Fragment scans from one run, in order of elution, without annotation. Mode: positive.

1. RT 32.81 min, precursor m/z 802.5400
BEGIN PEAKS
504.3188(72)
601.4914(127)
769.7089(197)
770.5524(999)
771.5096(485)
END PEAKS

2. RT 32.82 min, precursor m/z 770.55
BEGIN PEAKS
249.1188(98)
466.2693(437)
467.3619(117)
484.2767(999)
485.3586(240)
502.3915(47)
503.4213(99)
504.4003(719)
505.3925(262)
522.2759(704)
523.3874(198)
538.3441(45)
END PEAKS

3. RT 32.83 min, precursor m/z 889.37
BEGIN PEAKS
265.0553(406)
299.2174(464)
309.0404(783)
343.1078(564)
352.9718(328)
397.1652(488)
441.1661(423)
529.4466(937)
679.2310(999)
757.3276(873)
801.4229(963)
845.5103(570)
869.5469(363)
870.9439(627)
END PEAKS

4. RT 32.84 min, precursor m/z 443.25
BEGIN PEAKS
399.1645(999)
400.1348(345)
413.1696(142)
414.2073(58)
415.2240(55)
END PEAKS

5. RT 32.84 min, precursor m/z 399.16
BEGIN PEAKS
262.9721(91)
355.1005(999)
356.1505(256)
369.1811(151)
371.2374(89)
383.0896(80)
END PEAKS

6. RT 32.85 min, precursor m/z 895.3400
BEGIN PEAKS
695.4410(999)
696.4542(159)
831.3648(162)
832.4026(133)
833.3790(66)
876.2808(191)
877.3129(44)
END PEAKS

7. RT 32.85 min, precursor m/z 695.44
BEGIN PEAKS
195.0474(290)
201.1592(218)
205.0350(151)
209.2206(160)
213.1880(178)
215.0631(136)
223.1694(281)
224.9791(215)
237.2162(276)
239.1202(353)
241.1151(211)
293.0909(213)
367.3494(258)
385.2874(999)
END PEAKS

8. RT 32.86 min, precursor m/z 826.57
BEGIN PEAKS
528.3711(64)
625.4803(104)
626.4772(42)
794.4848(999)
795.5001(495)
END PEAKS

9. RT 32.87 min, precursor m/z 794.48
BEGIN PEAKS
248.9924(48)
466.2810(580)
467.2426(87)
484.2568(947)
485.3044(238)
528.3662(999)
529.3835(257)
546.2960(914)
547.4711(209)
END PEAKS

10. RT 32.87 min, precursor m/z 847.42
BEGIN PEAKS
269.1978(64)
361.2404(262)
645.4144(180)
646.6644(158)
647.4713(999)
648.5081(141)
784.4291(58)
785.4554(63)
END PEAKS

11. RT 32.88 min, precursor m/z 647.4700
BEGIN PEAKS
185.0863(66)
203.1481(119)
227.1369(49)
241.2015(40)
269.2450(201)
361.2603(999)
END PEAKS

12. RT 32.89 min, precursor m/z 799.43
BEGIN PEAKS
313.2925(223)
502.3494(52)
598.6217(131)
599.5019(665)
768.4902(999)
END PEAKS

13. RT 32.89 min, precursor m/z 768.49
BEGIN PEAKS
466.3171(459)
484.3124(999)
502.2926(953)
520.3477(712)
538.4144(76)
END PEAKS

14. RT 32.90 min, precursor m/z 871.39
BEGIN PEAKS
385.2341(217)
669.4598(110)
671.3839(999)
672.3756(177)
807.4078(202)
808.4406(155)
809.4714(60)
END PEAKS

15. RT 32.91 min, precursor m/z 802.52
BEGIN PEAKS
504.4034(59)
601.4754(170)
602.4988(62)
769.4773(322)
770.5159(999)
771.5245(465)
END PEAKS

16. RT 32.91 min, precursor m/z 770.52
BEGIN PEAKS
249.1293(49)
466.3040(441)
467.3729(167)
484.2709(999)
485.3981(374)
502.6122(128)
503.3516(129)
504.3301(898)
505.3477(227)
520.4996(66)
521.3142(153)
522.4052(815)
523.5154(247)
END PEAKS

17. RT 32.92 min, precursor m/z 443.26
BEGIN PEAKS
399.1441(999)
400.1339(357)
413.1955(150)
414.1592(40)
415.1784(51)
END PEAKS

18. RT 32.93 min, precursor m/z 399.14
BEGIN PEAKS
263.1596(73)
355.0981(999)
356.0727(249)
369.2499(73)
371.2259(143)
372.1607(91)
END PEAKS

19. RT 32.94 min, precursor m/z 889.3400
BEGIN PEAKS
265.0836(243)
299.1304(446)
309.1670(425)
343.2107(973)
353.0888(647)
397.2001(457)
485.0578(372)
529.1289(331)
679.3080(999)
695.2864(360)
757.2408(388)
801.4031(457)
845.2986(726)
870.2359(565)
END PEAKS

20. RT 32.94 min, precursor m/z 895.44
BEGIN PEAKS
695.4385(999)
696.4321(400)
831.4125(130)
832.4463(107)
833.4095(64)
876.4157(292)
877.3207(71)
END PEAKS

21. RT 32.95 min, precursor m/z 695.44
BEGIN PEAKS
195.1787(123)
197.1188(249)
201.1268(315)
209.2038(236)
211.1048(218)
215.1959(191)
220.9865(123)
237.1783(271)
239.2052(297)
253.1092(118)
269.1328(149)
293.2033(150)
367.1542(297)
385.3171(999)
END PEAKS

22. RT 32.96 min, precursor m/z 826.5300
BEGIN PEAKS
528.3452(52)
546.3910(42)
624.7548(43)
625.4898(142)
626.4946(58)
794.4797(999)
795.4626(504)
END PEAKS

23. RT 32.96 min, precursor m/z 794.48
BEGIN PEAKS
249.1633(59)
466.2847(538)
467.2452(107)
484.2932(867)
485.3552(169)
528.3313(999)
529.3042(258)
546.2866(801)
547.3678(198)
END PEAKS

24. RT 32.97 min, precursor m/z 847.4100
BEGIN PEAKS
269.2567(54)
361.2440(195)
645.4517(185)
647.3144(999)
648.4606(174)
784.3740(59)
785.4153(61)
END PEAKS

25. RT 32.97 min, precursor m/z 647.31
BEGIN PEAKS
183.1697(48)
199.1045(56)
201.1130(51)
203.1368(152)
213.2583(47)
269.1648(307)
337.1871(53)
359.3439(42)
361.3177(999)
362.4219(60)
END PEAKS

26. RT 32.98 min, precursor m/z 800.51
BEGIN PEAKS
313.2492(188)
502.3571(73)
599.4117(565)
600.4593(249)
601.4767(48)
768.4788(999)
769.4871(471)
END PEAKS

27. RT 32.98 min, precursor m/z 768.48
BEGIN PEAKS
248.9735(57)
466.2791(431)
467.3024(97)
484.2878(999)
485.3007(235)
502.3337(850)
503.3645(225)
520.3168(815)
521.4579(221)
END PEAKS

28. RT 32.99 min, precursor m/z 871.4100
BEGIN PEAKS
385.2315(210)
669.4526(104)
671.3774(999)
672.4158(194)
807.4235(163)
808.4024(151)
809.4366(68)
END PEAKS

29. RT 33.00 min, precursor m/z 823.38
BEGIN PEAKS
337.3232(77)
621.4241(217)
622.4253(111)
623.4583(999)
759.4221(53)
760.4373(79)
761.4418(47)
END PEAKS

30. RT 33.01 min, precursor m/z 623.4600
BEGIN PEAKS
171.0793(65)
183.0502(73)
185.1289(60)
195.0172(68)
203.1767(61)
213.1575(63)
237.1819(63)
239.1897(88)
269.1776(92)
313.1577(500)
335.1810(146)
336.2416(194)
337.2551(999)
339.2513(166)
END PEAKS

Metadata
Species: Ostreococcus marinus
Mass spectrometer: LTQ XL
Preparation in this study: Total lipid extracts of phytoplankton cultures analysed by LC-MS on an LTQ XL in positive ion mode.
Extract: total lipid extract
Method: LTQ XL, positive mode
Study: Eukaryotic marine phytoplankton cultures total lipid extracts positive mode
Tags: intact polar lipids, eukaryotic marine phytoplankton, phytoplankton cultures, lipids
